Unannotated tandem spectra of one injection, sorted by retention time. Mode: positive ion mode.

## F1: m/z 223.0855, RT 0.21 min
68.9825 10
84.9602 100
85.9632 10
86.9946 9
102.9708 13
105.0061 9
110.9593 14
114.9176 9
138.9907 16
145.0190 9
156.9659 11
164.9697 17
164.9924 17
182.9812 26

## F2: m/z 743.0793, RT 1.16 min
122.0575 13
123.0613 4
210.0544 7
622.0319 5
644.0081 100
645.0109 15
646.0129 4

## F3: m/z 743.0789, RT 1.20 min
122.0574 13
210.0517 9
643.9241 5
644.0128 100
645.0164 19

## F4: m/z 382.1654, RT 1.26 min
84.9606 5
138.0243 8
156.0338 10
174.0439 4
184.0285 70
185.0280 3
202.0393 100
203.0424 5
220.0504 28
221.0502 3
283.0969 23
284.0936 2
301.1085 6

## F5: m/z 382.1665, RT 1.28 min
84.9581 7
138.0245 5
156.0332 9
174.0444 7
184.0285 100
185.0299 5
202.0388 87
203.0403 7
220.0501 40
221.0573 3
237.0952 3
273.1134 2
283.0968 15
301.1067 7

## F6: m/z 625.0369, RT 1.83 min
393.9707 2
455.9883 2
475.9950 2
477.9887 4
540.0065 12
558.0170 4
622.0286 100
623.0316 18

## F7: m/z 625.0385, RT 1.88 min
393.9703 2
455.9880 2
475.9920 2
477.9896 5
540.0060 11
558.0177 4
622.0286 100
623.0318 17

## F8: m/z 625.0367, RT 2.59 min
393.9696 3
455.9878 2
475.9941 3
477.9901 5
540.0061 13
558.0161 3
622.0285 100
623.0320 17

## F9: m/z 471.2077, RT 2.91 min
132.0654 17
166.0479 4
195.0771 49
196.0789 7
213.0887 4
223.0724 100
224.0753 14
225.0779 5
232.1451 5
237.1229 4
260.1342 2
294.1436 10
295.1480 3
322.1411 7

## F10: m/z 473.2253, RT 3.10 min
70.0660 3
116.0710 17
161.0730 2
167.0824 2
173.0924 3
185.0945 3
195.0771 69
196.0806 9
213.0866 5
223.0714 100
224.0752 16
232.1469 5
294.1449 11
322.1394 7

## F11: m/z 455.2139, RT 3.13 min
70.0664 3
116.0701 8
120.0448 3
129.1038 4
132.0651 8
161.0703 3
166.0504 4
195.0773 96
196.0792 10
223.0723 100
224.0742 15
226.1229 3
294.1452 8
322.1414 5

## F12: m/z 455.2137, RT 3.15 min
116.0712 8
129.1019 2
166.0501 3
167.0824 2
179.0813 2
187.1077 2
195.0769 69
196.0798 6
223.0716 100
224.0743 14
232.1453 3
294.1445 9
322.1396 6

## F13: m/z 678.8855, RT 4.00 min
158.0946 57
175.1179 20
183.1481 32
186.0871 100
187.0883 15
211.1441 43
212.1002 14
226.1186 19
267.1438 15
268.1277 26
285.1554 59
286.1552 13
313.1473 10
536.8130 12

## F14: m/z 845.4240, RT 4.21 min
70.0654 4
86.0964 9
101.0706 4
203.1031 100
204.1080 11
216.0999 5
234.1228 9
262.1196 11
311.1726 4
329.1840 6
375.2034 9
446.2369 6
447.2370 4
785.3836 3

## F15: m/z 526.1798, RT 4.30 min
115.0870 3
351.1639 3
369.1744 5
387.1875 12
405.1970 9
423.2034 3
467.1423 8
468.1516 3
485.1525 55
486.1540 12
503.1636 100
504.1672 22
505.1661 10
521.1740 7

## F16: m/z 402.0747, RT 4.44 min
137.0238 5
199.0748 7
255.0660 100
256.0687 12
257.0699 5
274.0399 25
275.0455 7
283.0432 15
293.0131 23
294.0171 6
311.0246 36
312.0264 6
329.0324 36
330.0368 7

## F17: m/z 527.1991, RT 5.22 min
355.2659 8
393.2115 77
394.2108 16
395.2167 6
411.2200 100
412.2250 22
429.2328 59
430.2316 9
447.2449 21
448.2453 10
465.2516 13
491.1858 10
509.1840 23
527.1973 62

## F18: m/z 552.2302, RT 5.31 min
357.2767 10
393.2139 22
395.2265 65
396.2319 19
411.2198 19
413.2361 100
414.2399 27
431.2515 25
445.2234 14
493.1922 68
494.1944 23
511.2058 39
512.1987 17
527.1957 11

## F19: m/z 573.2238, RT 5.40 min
164.9192 6
166.0864 15
283.0599 14
328.9374 5
395.2574 8
448.1392 100
448.2520 5
449.1436 45
450.1531 40
451.1550 10
490.7112 5
513.3538 6
514.3600 6
549.1839 7

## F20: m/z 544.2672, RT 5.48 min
162.1138 6
242.0097 2
505.2898 1
508.2400 2
518.2034 2
524.2335 3
526.2540 2
539.2454 2
542.2385 7
544.2673 100

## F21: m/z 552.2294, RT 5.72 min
395.2268 73
396.2346 18
413.2377 100
414.2391 19
431.2457 37
493.1945 74
494.1969 23
511.2029 95
512.2073 32
513.2053 9
529.2126 88
530.2150 23
547.2238 24
548.2298 10

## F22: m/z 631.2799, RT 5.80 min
329.1195 51
330.1283 12
341.1193 8
347.1286 99
348.1302 18
359.1280 20
365.1393 64
366.1400 16
377.1393 10
452.1889 14
506.1940 18
507.1968 11
508.2104 33
631.2795 100

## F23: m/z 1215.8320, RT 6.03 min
805.5292 3
823.5403 100
824.5441 53
825.5458 16
826.5467 3

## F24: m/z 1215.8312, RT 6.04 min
435.2524 2
819.5064 3
820.5156 3
821.5234 52
822.5272 28
823.5389 100
824.5436 51
825.5449 15
826.5486 3
827.5366 3

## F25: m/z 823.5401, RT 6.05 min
413.2390 7
429.2417 16
431.2484 27
435.2498 25
447.2383 7
449.2572 22
465.2520 20
467.2697 14
625.3769 8
625.8761 8
626.3828 9
805.5275 18
821.5250 60
823.5409 100

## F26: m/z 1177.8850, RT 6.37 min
339.2690 10
340.2725 2
357.2800 100
358.2830 42
359.2861 5
375.2900 29
376.2933 8
393.3004 3
767.5822 5
768.5861 3
785.5928 24
786.5961 13
787.5998 4

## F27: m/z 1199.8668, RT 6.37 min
415.2830 100
416.2863 26
417.2891 4
433.2934 13
434.2972 3
807.5743 18
808.5782 10
809.5809 3

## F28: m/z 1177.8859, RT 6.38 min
339.2690 12
340.2722 3
357.2799 100
358.2830 47
359.2861 6
375.2900 30
376.2934 8
393.3003 4
767.5823 5
768.5856 3
785.5927 23
786.5961 13
787.6003 4

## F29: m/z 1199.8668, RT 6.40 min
413.2673 3
415.2830 100
416.2865 26
417.2892 4
433.2935 13
434.2971 3
807.5747 17
808.5790 9
809.5821 3

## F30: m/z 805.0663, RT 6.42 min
357.2795 26
358.2830 7
413.2667 22
414.2696 6
415.2824 100
416.2865 20
417.2890 3
433.2928 13
434.2976 2
608.4193 4
608.9209 4

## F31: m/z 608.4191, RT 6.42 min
221.1554 4
247.1685 4
261.1865 4
357.2789 100
358.2823 26
413.2378 9
429.2306 11
431.2479 33
432.2529 10
447.2434 12
449.2572 35
450.2603 9
467.2686 12
468.2703 4

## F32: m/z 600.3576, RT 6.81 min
498.3644 4
559.3314 28
560.3305 9
561.3389 4
577.3419 100
578.3459 37
579.3491 5
595.3531 36
596.3568 12
597.3658 3

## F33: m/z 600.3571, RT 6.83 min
498.3616 4
559.3321 25
560.3331 17
561.3307 2
563.3153 3
577.3427 100
578.3463 36
579.3489 4
580.3578 3
581.3313 2
585.3243 2
595.3529 41
596.3528 13
597.3644 3

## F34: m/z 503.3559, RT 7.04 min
140.9972 2
501.3574 18
503.3564 100

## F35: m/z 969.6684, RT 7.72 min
889.7717 5
969.6708 100

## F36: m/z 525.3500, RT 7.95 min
525.3495 100

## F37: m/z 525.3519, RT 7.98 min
522.8405 2
525.3510 100

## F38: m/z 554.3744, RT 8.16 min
554.3741 100

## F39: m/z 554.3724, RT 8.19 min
128.9553 2
447.2976 2
505.3250 2
554.3733 100

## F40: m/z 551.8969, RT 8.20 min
389.2547 100

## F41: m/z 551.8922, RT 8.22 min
389.2515 100

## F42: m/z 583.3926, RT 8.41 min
583.3939 100

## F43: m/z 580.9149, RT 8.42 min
175.1325 100
331.2086 85
563.3666 95

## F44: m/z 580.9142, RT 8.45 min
447.2999 79
505.3368 100

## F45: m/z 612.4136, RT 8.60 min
115.9655 3
389.2623 4
612.4154 100

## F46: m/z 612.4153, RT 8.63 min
447.2929 2
612.4151 100

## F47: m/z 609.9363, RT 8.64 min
117.0929 100
175.1333 85
447.2922 76
505.3363 70

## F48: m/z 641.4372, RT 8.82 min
117.0935 2
121.0152 8
122.0135 2
137.0096 4
153.0050 8
171.0133 7
373.2964 4
389.2507 3
391.3040 3
392.3146 2
447.3013 4
505.3388 2
641.4361 100

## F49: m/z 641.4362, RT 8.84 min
121.0136 5
137.0081 6
153.0065 2
171.0143 4
284.8152 2
313.2099 2
389.2622 3
391.3097 6
505.3432 2
563.3815 1
641.4349 100

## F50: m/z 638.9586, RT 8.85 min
121.0147 36
152.9995 38
171.0142 100
389.2482 44
391.3062 41
447.2892 46
505.3578 39
563.3832 34

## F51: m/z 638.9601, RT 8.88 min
121.0104 76
171.0143 100
391.3049 66
505.3325 46

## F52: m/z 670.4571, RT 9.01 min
153.0046 3
171.0170 4
284.8167 3
352.8010 5
370.8134 3
670.4602 100

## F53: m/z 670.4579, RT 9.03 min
121.0123 5
153.0055 2
162.9070 3
352.8008 2
354.7929 2
389.2514 2
391.3047 2
447.2946 3
621.4318 2
670.4562 100

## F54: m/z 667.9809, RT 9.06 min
121.0158 100
137.0120 83
153.0071 32
155.0197 64
371.8037 42
374.7882 33
391.3082 66

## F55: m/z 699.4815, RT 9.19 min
175.1311 4
389.2455 4
391.3076 5
699.4761 100

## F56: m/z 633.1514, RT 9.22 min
223.0646 6
225.0518 4
226.0497 4
287.0099 5
299.0605 4
301.0603 6
355.0732 8
356.0741 6
357.0697 13
358.0767 4
360.0281 3
361.0234 3
373.0985 4
633.1504 100

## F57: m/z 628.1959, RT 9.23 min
73.0472 11
223.0641 52
225.0455 20
266.9975 15
281.0535 21
285.0117 31
286.0114 16
299.0635 42
341.0201 13
355.0723 100
356.0697 28
357.0686 20
359.0280 12
371.1041 18

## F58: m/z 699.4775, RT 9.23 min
233.1816 3
447.2955 4
699.4736 100

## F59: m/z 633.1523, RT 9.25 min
223.0680 3
225.0587 4
267.0001 4
268.9981 3
283.0461 3
285.0120 4
299.0635 3
301.0628 5
355.0713 7
356.0694 8
357.0692 10
358.0677 6
361.0303 3
633.1520 100

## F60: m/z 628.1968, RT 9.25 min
207.0319 12
223.0664 47
225.0470 21
267.0001 16
281.0522 29
285.0115 36
299.0643 34
300.0645 19
341.0172 12
355.0712 100
356.0697 38
357.0683 19
359.0290 22
371.1030 22

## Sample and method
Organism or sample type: Acinonyx jubatus
MS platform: maXis
Study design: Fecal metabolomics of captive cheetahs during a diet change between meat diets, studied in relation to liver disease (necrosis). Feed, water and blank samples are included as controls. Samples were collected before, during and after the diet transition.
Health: healthy
Treatment: original diet (Special Beef)
Method: C18 positive ESI maXis
Material: feces
Study: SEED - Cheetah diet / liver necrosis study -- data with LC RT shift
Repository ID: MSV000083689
